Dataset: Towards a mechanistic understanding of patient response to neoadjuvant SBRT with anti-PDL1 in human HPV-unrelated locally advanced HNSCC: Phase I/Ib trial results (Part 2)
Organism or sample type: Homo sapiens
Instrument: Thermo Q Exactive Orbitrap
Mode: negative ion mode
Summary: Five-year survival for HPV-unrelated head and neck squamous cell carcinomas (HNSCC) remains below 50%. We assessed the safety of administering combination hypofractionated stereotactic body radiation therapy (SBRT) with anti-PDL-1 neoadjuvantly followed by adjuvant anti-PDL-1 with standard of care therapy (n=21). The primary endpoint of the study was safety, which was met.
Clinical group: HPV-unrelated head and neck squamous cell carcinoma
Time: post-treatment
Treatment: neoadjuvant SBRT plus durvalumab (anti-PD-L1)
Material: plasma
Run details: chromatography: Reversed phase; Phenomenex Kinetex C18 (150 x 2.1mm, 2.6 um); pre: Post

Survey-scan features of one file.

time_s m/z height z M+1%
240 80.010 1.5e4 - -
240 120.895 1.2e4 - -
240 115.014 1.2e4 - -
240 96.983 1.1e4 - -
240 221.066 1.1e4 - -
240 167.836 1.0e4 - -
240 184.985 1.5e4 - -
240 482.961 1.4e4 - -
241 192.890 1.7e4 - -
241 353.010 1.7e4 - -
241 122.974 1.4e4 - -
241 521.983 1.2e4 - -
241 107.043 2.1e5 - -
241 107.037 3.2e4 - -
241 184.889 2.1e4 - -
241 568.772 1.5e4 - -
241 368.985 1.3e4 - -
241 228.088 1.2e4 - -
241 123.066 1.1e4 - -
241 172.070 1.0e4 - -
241 122.071 9.5e3 - -
242 131.035 1.1e5 - -
242 505.988 5.8e4 - -
242 95.979 5.6e4 - -
242 226.830 3.5e4 - -
242 96.976 3.1e4 - -
242 187.888 2.6e4 - -
242 125.054 2.1e4 - -
242 174.886 2.0e4 - -
242 442.017 1.7e4 - -
242 189.888 1.7e4 - -
242 200.057 1.1e4 - -
242 110.071 1.0e4 - -
242 178.843 1.0e4 - -
242 159.939 8.9e3 - -
242 177.902 8.9e3 - -
242 143.898 8.0e3 - -
242 108.038 1.0e4 - -
242 192.910 6.2e4 - -
242 176.894 9.2e3 - -
243 129.044 1.3e4 - -
243 180.859 9.9e3 - -
243 108.027 7.4e3 - -
243 195.905 1.9e5 - -
243 186.887 1.6e4 - -
243 103.029 1.1e4 - -
243 230.104 9.7e3 - -
244 105.044 1.6e5 - -
244 89.013 8.4e4 - -
244 99.005 6.5e4 - -
244 100.984 6.3e4 - -
244 177.077 4.0e4 - -
244 93.027 3.9e4 - -
244 83.032 3.8e4 - -
244 115.005 3.5e4 - -
244 188.887 3.2e4 - -
244 190.073 2.3e4 - -
244 273.883 2.3e4 - -
244 369.982 1.9e4 - -
244 178.902 1.9e4 - -
244 234.983 1.9e4 - -
244 118.941 1.7e4 - -
244 108.044 1.4e4 - -
244 527.970 1.3e4 - -
244 204.088 1.2e4 - -
244 152.082 1.2e4 - -
244 377.005 1.0e4 - -
244 144.897 9.7e3 - -
244 178.876 9.6e3 - -
244 80.915 9.3e3 - -
244 196.868 9.3e3 - -
244 154.935 8.5e3 - -
244 178.972 8.3e3 - -
244 130.040 2.0e5 1 8
244 123.055 1.8e5 - -
244 141.016 1.1e5 - -
244 134.972 1.0e5 - -
244 213.001 9.3e4 1 10
244 272.883 8.2e4 - -
244 156.920 5.2e4 - -
244 190.954 4.5e4 - -
244 74.960 3.6e4 - -
244 138.909 3.6e4 - -
244 113.988 3.3e4 - -
244 129.018 3.0e4 - -
244 180.972 2.5e4 - -
244 116.971 2.3e4 - -
244 174.066 2.2e4 - -
244 184.915 2.1e4 - -
244 128.979 1.9e4 - -
244 101.932 1.4e4 - -
244 117.002 1.3e4 - -
244 164.963 1.3e4 - -
244 118.950 1.2e4 - -
244 96.983 1.2e4 - -
244 220.913 1.2e4 - -
244 228.931 1.1e4 - -
244 164.065 1.1e4 - -
244 222.936 9.3e3 - -
244 185.154 9.2e3 - -
244 255.100 8.0e3 - -
245 206.897 3.6e4 - -
245 259.007 2.5e4 - -
245 152.938 2.5e4 - -
245 180.925 1.6e4 - -
245 188.938 1.6e4 - -
245 119.043 1.4e4 - -
245 149.054 1.4e4 - -
245 150.961 1.3e4 - -
245 142.948 1.2e4 - -
245 295.004 1.2e4 - -
245 182.988 1.2e4 - -
245 169.011 1.1e4 - -
245 178.962 9.1e3 - -
245 119.035 1.4e4 - -
245 181.008 1.3e4 - -
245 158.949 9.5e3 - -
246 204.970 1.7e4 - -
246 123.008 8.5e3 - -
246 152.977 9.0e4 - -
246 166.993 3.4e4 - -
246 162.959 2.8e4 - -
246 232.965 2.1e4 - -
246 214.073 1.5e4 - -
246 161.889 1.1e4 - -
247 280.989 4.4e4 - -
247 164.010 3.6e4 - -
247 270.960 1.7e4 - -
248 176.983 5.0e4 - -
248 218.949 4.6e4 - -
248 104.952 3.0e4 - -
248 194.939 1.5e4 - -
248 128.003 1.2e4 - -
248 172.051 1.1e4 - -
248 330.034 9.1e3 - -
248 162.967 1.8e5 - -
248 162.066 6.4e4 - -
248 135.055 4.8e4 - -
248 164.956 4.0e4 - -
248 161.046 3.8e4 - -
248 184.949 2.2e4 - -
248 117.044 2.2e4 - -
248 176.046 1.7e4 - -
248 194.988 1.6e4 - -
248 190.061 1.5e4 - -
248 203.057 1.3e4 - -
248 188.057 1.3e4 - -
248 142.982 1.2e4 - -
248 207.088 1.1e4 - -
248 181.072 1.1e4 - -
248 163.966 1.0e4 - -
248 155.035 1.0e4 - -
248 196.072 9.9e3 - -
248 142.061 9.4e3 - -
248 123.066 9.4e3 - -
248 148.050 1.8e5 - -
248 134.035 1.7e5 1 8
248 163.061 1.1e5 - -
248 121.039 1.1e5 - -
248 150.066 9.8e4 - -
248 175.062 6.3e4 - -
248 149.046 6.2e4 - -
248 139.050 5.4e4 - -
248 160.050 4.5e4 - -
248 146.035 4.5e4 - -
248 166.061 4.4e4 - -
248 178.061 4.2e4 - -
248 187.062 3.3e4 - -
248 179.056 2.9e4 - -
248 84.019 2.9e4 - -
248 128.958 2.8e4 - -
248 202.073 2.8e4 - -
248 137.045 2.7e4 - -
248 111.055 2.6e4 - -
248 193.072 2.3e4 - -
248 248.978 2.2e4 - -
248 402.995 2.1e4 - -
248 151.061 1.8e4 - -
248 168.077 1.5e4 - -
248 157.061 1.5e4 - -
248 112.050 1.4e4 - -
248 167.056 1.4e4 - -
248 158.035 1.4e4 - -
248 254.961 1.4e4 - -
248 192.077 1.3e4 - -
248 153.066 1.3e4 - -
248 219.088 1.3e4 - -
248 124.058 1.2e4 - -
248 196.894 1.2e4 - -
248 176.057 1.1e4 - -
248 199.062 1.0e4 - -
248 96.027 9.9e3 - -
248 163.888 8.9e3 - -
249 102.955 9.6e4 - -
249 144.922 9.0e4 - -
249 94.028 4.3e4 - -
249 92.927 3.0e4 - -
249 240.945 3.0e4 - -
249 191.056 2.4e4 - -
249 169.061 1.7e4 - -
249 156.954 1.6e4 - -
249 76.957 1.5e4 - -
249 351.012 1.3e4 - -
249 162.077 1.3e4 - -
249 145.922 1.2e4 - -
249 262.852 9.5e3 - -
249 344.998 9.1e3 - -
249 232.979 9.0e3 - -
249 209.067 8.2e3 - -
249 218.068 7.9e3 - -
249 133.039 6.0e4 - -
249 96.044 2.2e4 - -
249 114.988 1.3e4 - -
249 155.070 1.1e4 - -
250 139.061 1.1e4 - -
250 130.956 8.5e3 - -
251 218.963 2.4e4 - -
251 208.934 1.0e4 - -
251 155.946 9.7e3 - -
251 94.971 6.5e3 - -
251 241.870 6.3e3 - -
251 238.833 5.9e4 - -
251 231.937 3.7e4 - -
251 173.957 3.3e4 - -
251 174.946 3.0e4 - -
251 94.924 2.3e4 - -
251 136.897 2.1e4 - -
251 85.039 1.8e4 - -
251 141.984 1.5e4 - -
251 157.011 1.3e4 - -
251 200.903 1.1e4 - -
251 144.040 8.3e3 - -
251 113.925 8.0e3 - -
251 144.897 7.7e3 - -
252 291.083 1.4e4 - -
252 122.043 9.2e3 - -
252 197.901 8.2e3 - -
252 126.066 8.1e3 - -
252 130.050 7.4e3 - -
253 96.976 2.4e4 - -
253 154.927 1.2e4 - -
253 209.067 8.9e3 - -
253 184.072 6.7e3 - -
253 344.998 9.2e3 - -
254 144.019 9.3e3 - -
254 262.818 7.8e3 - -
254 255.866 7.5e3 - -
255 158.126 5.9e3 - -
256 338.988 1.7e4 - -
256 115.002 9.3e3 - -
256 126.038 8.2e3 - -
256 145.922 7.1e3 - -
256 128.003 6.6e3 - -
256 323.028 6.4e3 - -
256 160.917 5.9e3 - -
256 143.914 6.3e3 - -
257 272.861 9.5e3 - -
257 96.983 7.2e3 - -
257 183.946 6.6e3 - -
257 178.902 5.9e3 - -
257 256.865 2.0e4 - -
257 270.860 7.5e3 - -
257 121.059 6.2e3 - -
257 190.855 6.1e3 - -
257 182.861 5.3e3 - -
258 250.867 1.2e4 - -
258 129.018 1.3e4 - -
259 294.831 1.4e4 - -
259 253.866 1.1e4 - -
259 334.797 6.6e3 - -
259 156.954 5.8e3 - -
259 137.071 5.6e3 - -
259 161.937 5.1e3 - -
259 131.045 8.4e3 - -
259 141.019 7.4e3 - -
259 232.979 5.9e3 - -
261 252.865 8.5e3 - -
261 200.903 6.1e3 - -
262 96.976 1.8e4 - -
262 174.933 5.1e3 - -
262 154.974 5.2e3 - -
263 269.861 7.2e3 - -
263 203.057 5.9e3 - -
263 183.102 5.0e3 - -
263 115.002 7.0e3 - -
263 133.059 5.5e3 - -
263 116.070 5.2e3 - -
264 121.014 5.5e3 - -
264 145.061 4.6e3 - -
264 129.018 1.5e4 - -
264 112.026 5.7e3 - -
264 214.859 5.5e3 - -
264 161.082 5.5e3 - -
265 141.923 6.1e3 - -
265 150.001 5.0e3 - -
265 147.019 6.6e3 - -
265 106.003 6.5e3 - -
265 100.014 6.0e3 - -
265 93.019 5.4e3 - -
266 131.045 8.4e3 - -
266 126.038 5.6e3 - -
266 241.217 5.3e3 - -
266 131.035 2.2e4 - -
266 107.037 7.1e3 - -
266 93.000 6.8e3 - -
266 194.853 6.7e3 - -
266 125.928 6.6e3 - -
266 166.025 6.4e3 - -
266 98.043 5.7e3 - -
266 262.818 5.6e3 - -
266 172.917 5.5e3 - -
266 209.067 5.1e3 - -
266 114.988 4.8e3 - -
267 200.858 9.1e3 - -
267 216.900 6.2e3 - -
267 111.044 5.6e3 - -
267 116.042 5.5e3 - -
267 254.865 1.4e4 - -
267 117.019 8.2e3 - -
267 201.077 6.0e3 - -
267 137.071 5.6e3 - -
267 173.056 5.2e3 - -
267 125.060 4.8e3 - -
267 68.994 4.7e3 - -
268 193.854 7.5e3 - -
268 144.029 7.2e3 - -
268 323.028 5.9e3 - -
268 214.851 5.9e3 - -
268 128.009 5.7e3 - -
268 126.943 5.1e3 - -
268 126.863 5.0e3 - -
268 130.086 4.9e3 - -
268 93.019 6.6e3 - -
268 116.971 4.8e3 - -
269 79.016 1.0e4 - -
269 258.868 5.6e3 - -
269 264.952 5.1e3 - -
269 131.035 1.7e4 - -
272 133.998 5.6e3 - -
272 83.995 5.0e3 - -
272 214.949 8.4e3 - -
272 180.972 5.0e3 - -
272 126.038 4.9e3 - -
272 248.978 4.5e3 - -
272 183.066 4.4e3 - -
273 174.066 7.1e3 - -
273 149.054 5.8e3 - -
273 189.041 4.7e3 - -
273 154.927 4.8e3 - -
274 145.024 4.6e3 - -
274 188.904 5.3e3 - -
275 136.897 9.3e3 - -
275 121.014 6.4e3 - -
275 239.077 5.6e3 - -
275 306.960 5.5e3 - -
275 76.002 5.4e3 - -
275 190.855 4.8e3 - -
275 87.027 4.7e3 - -
275 252.865 4.6e3 - -
275 137.071 4.3e3 - -
275 128.009 6.3e3 - -
275 325.818 6.3e3 - -
275 183.933 5.5e3 - -
275 130.086 5.3e3 - -
275 144.029 5.2e3 - -
275 126.935 5.2e3 - -
275 126.863 4.4e3 - -
276 123.008 7.2e3 - -
276 76.011 5.5e3 - -
276 114.988 5.0e3 - -
276 182.856 4.8e3 - -
277 147.019 5.3e3 - -
277 184.949 4.7e3 - -
278 129.017 1.1e4 - -
278 158.046 6.3e3 - -
278 198.905 5.4e3 - -
278 344.005 4.7e3 - -
278 294.940 4.6e3 - -
278 172.062 4.5e3 - -
278 79.016 5.9e3 - -
278 133.998 4.6e3 - -
279 124.003 5.0e3 - -
279 93.000 5.7e3 - -
279 209.067 5.4e3 - -
279 125.059 5.0e3 - -
280 86.006 5.3e3 - -
280 93.044 5.6e3 - -
281 88.987 9.8e4 - -
281 129.018 9.7e3 - -
281 131.045 9.5e3 - -
281 193.854 6.5e3 - -
281 116.042 6.4e3 - -
281 174.066 5.9e3 - -
281 136.971 5.7e3 - -
281 200.858 5.7e3 - -
281 130.058 5.5e3 - -
281 125.928 5.0e3 - -
281 130.956 5.0e3 - -
281 325.818 5.0e3 - -
281 152.034 4.8e3 - -
